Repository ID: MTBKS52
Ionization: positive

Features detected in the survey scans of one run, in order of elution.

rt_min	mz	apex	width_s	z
18.58	145.933	2.0e1	3	-
18.58	110.976	3.0e0	4	-
18.59	263.871	1.6e1	4	-
18.60	100.934	1.0e1	7	-
18.60	432.731	3.0e0	4	-
18.61	144.944	6.4e0	5	-
18.61	297.088	4.1e0	4	-
18.62	118.945	5.2e1	5	-
18.62	159.972	2.4e1	6	-
18.62	235.868	9.1e0	3	-
18.64	114.072	1.1e1	6	-
18.64	149.053	8.1e0	4	-
18.65	112.955	1.2e1	6	-
18.65	140.964	7.1e0	6	-
18.65	261.876	4.1e0	5	-
18.66	116.949	7.1e0	5	-
18.66	278.908	6.1e0	3	-
18.67	158.968	8.1e1	12	-
18.67	414.751	1.1e1	4	-
18.68	107.956	2.0e1	10	-
18.68	111.027	7.5e0	9	-
18.68	415.741	3.0e0	5	-
18.69	130.973	5.1e1	7	-
18.71	156.978	6.1e0	5	-
18.71	114.968	1.3e1	7	-
18.71	124.970	3.0e0	3	-
18.72	246.865	1.4e1	4	-
18.73	129.050	6.7e0	5	-
18.74	117.935	3.1e1	5	-
18.76	118.946	5.4e1	14	-
18.76	157.031	4.1e0	3	-
18.76	107.952	2.0e1	4	-
18.77	101.976	4.1e0	4	-
18.78	143.963	2.5e1	7	-
18.80	258.895	2.8e1	3	-
18.80	111.981	9.1e0	3	-
18.81	112.962	7.1e0	4	-
18.82	211.933	5.1e0	5	-
18.82	234.953	6.8e0	8	-
18.82	633.626	2.0e0	4	-
18.83	128.957	4.4e1	4	-
18.83	101.042	4.1e0	3	-
18.84	135.945	3.1e1	7	-
18.84	186.962	2.8e1	7	-
18.85	163.095	1.1e1	3	-
18.86	293.875	4.1e0	4	-
18.86	160.958	3.0e0	4	-
18.87	159.969	1.8e1	5	-
18.87	144.970	6.6e0	4	-
18.87	112.965	3.8e0	5	-
18.87	423.837	2.0e0	7	-
18.87	146.945	1.5e1	7	-
18.87	260.867	4.1e0	4	-
18.88	413.782	3.0e0	5	-
18.88	230.885	2.0e0	7	-
18.88	112.024	2.0e0	3	-
18.89	128.956	3.6e1	5	-
18.89	195.912	5.1e0	4	-
18.91	126.946	4.1e0	5	-
18.92	117.939	3.7e1	6	-
18.93	107.950	2.1e1	6	-
18.93	258.900	1.6e1	5	-
18.93	182.961	1.3e1	4	-
18.93	194.930	3.0e0	4	-
18.94	118.948	4.7e1	8	-
18.95	152.965	2.0e0	5	-
18.97	176.963	3.0e0	4	-
18.98	158.967	6.7e1	19	-
18.99	130.972	4.3e1	14	-
18.99	114.076	7.2e0	4	-
18.99	363.822	5.6e0	4	-
19.02	145.932	3.3e1	3	-
19.02	143.961	2.5e1	5	-
19.02	115.982	4.1e0	6	-
19.03	119.060	3.0e0	5	-
19.04	107.949	2.2e1	4	-
19.05	107.969	5.7e0	4	-
19.05	119.958	3.0e0	4	-
19.05	108.917	2.0e0	4	-
19.06	148.969	2.0e0	8	-
19.07	117.937	3.7e1	6	-
19.07	128.952	3.7e1	4	-
19.07	406.773	3.0e0	4	-
19.08	118.943	4.9e1	4	-
19.08	111.033	1.1e1	7	-
19.09	112.955	6.9e0	5	-
19.10	143.964	2.5e1	3	-
19.13	117.940	4.1e1	6	-
19.13	414.750	6.1e0	3	-
19.13	148.940	3.0e0	4	-
19.13	170.894	3.0e0	5	-
19.14	145.942	3.7e1	4	-
19.14	118.946	4.1e1	7	-
19.14	115.954	4.4e0	5	-
19.16	139.027	1.1e1	7	-
19.16	263.865	1.0e1	4	-
19.16	133.949	6.6e0	5	-
19.17	186.961	2.2e1	3	-
19.19	241.878	6.1e0	6	-
19.19	453.746	3.0e0	5	-
19.21	139.961	1.1e1	3	-
19.22	145.934	3.9e1	5	-
19.22	182.988	6.6e0	3	-
19.23	419.773	3.0e0	4	-
19.23	293.881	3.0e0	4	-
19.24	101.040	4.4e0	4	-
19.28	139.015	4.1e0	4	-
19.29	143.961	2.4e1	6	-
19.29	137.951	3.0e0	4	-
19.31	130.969	3.9e1	8	-
19.31	117.938	3.7e1	3	-
19.31	100.935	1.5e1	8	-
19.31	159.973	1.1e1	5	-
19.31	135.949	4.2e1	14	-
19.32	187.953	3.0e0	3	-
19.33	147.943	4.1e0	4	-
19.35	158.967	5.8e1	8	-
19.35	112.963	8.1e0	3	-
19.36	145.938	4.5e1	4	-
19.36	101.929	2.0e0	5	-
19.37	161.946	4.1e0	6	-
19.38	145.930	4.1e1	4	-
19.38	105.964	6.1e0	3	-
19.39	149.042	1.4e1	4	-
19.39	182.983	8.1e0	4	-
19.39	116.947	5.1e0	4	-
19.40	130.971	2.7e1	4	-
19.40	114.082	7.1e0	5	-
19.41	129.954	7.1e0	3	-
19.41	176.969	4.1e0	5	-
19.41	105.933	3.0e0	3	-
19.42	142.960	1.3e1	4	-
19.46	145.941	4.1e1	4	-
